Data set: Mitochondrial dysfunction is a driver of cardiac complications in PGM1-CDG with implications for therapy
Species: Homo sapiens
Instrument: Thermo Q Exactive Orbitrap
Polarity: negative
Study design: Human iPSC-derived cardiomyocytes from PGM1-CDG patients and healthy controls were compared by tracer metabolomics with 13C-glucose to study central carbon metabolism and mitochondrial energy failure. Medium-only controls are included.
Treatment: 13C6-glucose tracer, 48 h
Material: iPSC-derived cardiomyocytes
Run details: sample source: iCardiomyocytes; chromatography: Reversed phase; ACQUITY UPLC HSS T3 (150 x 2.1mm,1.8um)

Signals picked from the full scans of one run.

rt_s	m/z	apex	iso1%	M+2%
164	140.012	1.2e7	-	-
164	141.017	9.2e6	-	-
164	119.035	3.6e6	-	-
167	116.929	7.7e6	-	-
169	180.067	6.9e6	10	-
170	116.929	7.7e6	-	-
170	119.035	4.1e6	-	-
170	121.030	2.1e6	-	-
173	141.017	8.8e6	-	-
177	119.035	4.1e6	-	-
179	119.035	3.3e6	-	-
181	119.035	3.6e6	-	-
182	116.929	8.3e6	-	-
183	141.017	9.6e6	-	-
184	115.921	3.2e6	-	-
186	119.035	3.1e6	-	-
191	116.929	8.5e6	-	-
191	235.979	5.9e5	-	-
192	119.035	4.4e6	-	-
192	140.012	1.6e7	-	-
193	141.017	1.0e7	-	-
193	116.929	9.8e6	-	-
193	115.921	3.5e6	-	-
195	155.002	2.2e6	-	-
198	119.035	3.4e6	-	-
198	78.959	1.2e6	-	-
200	116.929	1.1e7	-	-
200	119.035	3.8e6	-	-
205	281.030	2.1e6	4	-
206	119.035	3.7e6	-	-
208	116.929	1.2e7	-	-
208	115.921	3.3e6	-	-
208	78.959	1.4e6	-	-
212	116.929	1.2e7	-	-
214	140.012	1.6e7	-	-
214	141.017	1.0e7	-	-
215	141.017	1.1e7	-	-
215	119.035	3.8e6	-	-
216	115.921	3.4e6	-	-
220	140.012	1.2e7	-	-
220	116.929	9.4e6	-	-
220	242.080	1.6e6	8	-
223	168.043	7.7e5	-	-
227	115.921	3.0e6	-	-
232	212.075	1.4e7	-	-
233	141.017	1.2e7	-	-
233	119.035	3.6e6	-	-
233	115.921	3.5e6	-	-
236	114.056	1.8e6	-	-
238	96.970	1.4e6	-	-
243	116.929	8.0e6	-	-
246	119.035	4.1e6	-	-
248	140.012	4.8e6	-	-
249	116.929	7.3e6	-	-
251	141.017	1.2e7	-	-
253	140.012	4.4e6	-	-
253	121.030	1.8e6	-	-
256	141.017	1.2e7	-	-
260	119.035	4.3e6	-	-
260	140.012	3.9e6	-	-
261	141.017	1.2e7	-	-
269	141.017	1.2e7	-	-
269	116.929	7.8e6	-	-
269	140.012	3.4e6	-	-
270	115.921	3.1e6	-	-
275	141.017	1.2e7	-	-
277	119.035	3.2e6	-	-
278	141.017	1.2e7	-	-
278	119.035	4.0e6	-	-
280	116.929	7.7e6	-	-
282	115.921	2.8e6	-	-
283	116.929	8.7e6	-	-
284	116.929	8.2e6	-	-
286	141.017	1.2e7	-	-
288	116.929	9.2e6	-	-
290	212.075	1.4e7	-	-
293	141.017	1.3e7	-	-
293	115.921	3.2e6	-	-
293	156.013	2.3e6	7	-
293	114.056	2.2e6	-	-
294	119.035	4.0e6	-	-
295	116.929	8.4e6	-	-
298	119.035	3.6e6	-	-
300	119.035	3.7e6	-	-
304	119.035	4.6e6	-	-
305	141.017	1.1e7	-	-
307	164.072	3.0e6	-	-
308	146.046	1.4e6	-	-
311	146.046	2.5e6	-	-
313	119.035	4.3e6	-	-
316	156.103	4.0e6	-	-
316	115.921	3.0e6	-	-
317	146.046	4.5e6	-	-
321	146.046	8.4e6	-	-
321	119.035	5.3e6	-	-
326	141.017	1.3e7	-	-
326	146.046	1.1e7	-	-
327	119.035	4.2e6	-	-
336	177.968	1.3e6	-	-
338	141.017	1.3e7	-	-
338	164.072	4.1e6	-	-
339	146.046	1.1e7	-	-
340	221.958	2.0e6	-	-
342	119.035	4.4e6	-	-
342	141.017	1.3e7	-	-
345	146.046	1.5e7	-	-
346	164.072	7.7e6	-	-
346	115.921	2.9e6	-	-
349	164.072	1.5e7	12	-
351	246.074	1.1e6	11	-
351	341.030	1.5e6	12	-
351	340.033	8.0e5	-	-
355	119.035	4.6e6	-	-
355	128.035	2.0e6	-	-
358	119.035	4.3e6	-	-
359	317.976	2.6e6	-	-
359	271.940	1.8e6	-	-
359	303.960	9.2e5	-	-
362	119.035	4.8e6	-	-
362	189.052	4.9e5	-	-
365	160.062	6.4e6	-	-
365	182.043	6.3e5	-	-
368	115.921	2.9e6	-	-
368	141.017	1.4e7	-	-
368	302.963	7.5e5	-	-
368	222.955	5.7e5	-	-
369	119.035	5.4e6	-	-
370	116.929	1.4e7	-	-
370	212.910	4.9e5	-	-
373	141.017	1.4e7	-	-
373	208.950	2.5e6	-	-
373	316.978	2.0e6	-	-
373	213.908	9.9e5	-	-
373	116.929	1.5e7	-	-
373	127.001	2.1e6	4	-
373	220.960	1.4e6	-	-
373	300.127	8.1e5	-	-
375	116.929	1.6e7	-	-
375	94.981	5.6e5	-	-
375	318.973	8.1e5	-	-
375	223.020	6.2e5	-	-
378	128.035	3.8e6	-	-
380	141.017	1.1e7	-	-
380	128.035	4.9e6	-	-
382	99.009	5.2e5	-	-
383	128.035	8.8e6	-	-
383	146.042	7.1e5	-	-
385	102.056	1.1e7	-	-
385	147.049	1.1e7	-	-
385	119.035	4.7e6	-	-
387	116.929	1.2e7	-	-
387	119.035	5.0e6	-	-
388	245.971	3.9e6	6	3
388	147.043	7.5e5	-	-
388	191.020	5.2e5	-	-
388	103.059	4.6e5	-	-
389	128.035	1.6e7	5	-
389	244.022	8.8e5	-	-
389	201.981	8.5e5	-	-
389	215.960	6.1e5	-	-
389	315.080	5.3e6	11	2
389	350.015	3.2e6	10	-
389	183.971	1.9e6	6	-
389	293.098	1.6e6	11	-
389	194.906	7.7e5	-	-
390	102.056	1.2e7	-	-
390	349.018	1.6e6	10	41
392	128.035	1.5e7	-	-
392	371.998	5.6e5	-	-
393	101.024	2.8e6	-	-
394	98.025	1.4e6	-	-
394	116.929	1.3e7	-	-
394	168.028	3.7e6	-	-
394	261.986	3.1e6	-	-
394	114.056	2.2e6	-	-
395	262.984	3.6e6	8	2
395	263.982	1.3e6	7	-
395	337.062	5.5e5	-	-
396	132.030	8.2e6	-	-
396	117.019	1.1e6	-	-
397	102.056	8.0e6	-	-
397	266.004	6.4e5	-	-
399	235.961	6.3e5	-	-
400	228.049	2.7e6	-	-
400	343.989	5.3e5	-	-
402	132.030	1.3e7	-	-
403	344.987	5.8e5	-	-
404	250.031	7.7e5	-	-
404	115.921	3.3e6	-	-
405	119.035	5.6e6	-	-
406	301.065	6.5e5	-	-
408	141.017	1.5e7	-	-
411	115.921	3.7e6	-	-
416	236.971	1.0e7	-	-
416	88.040	1.2e6	-	-
417	250.093	5.6e5	-	-
418	133.034	1.8e6	18	-
418	287.049	9.4e5	8	-
418	330.971	4.7e5	-	-
419	115.004	5.6e5	-	-
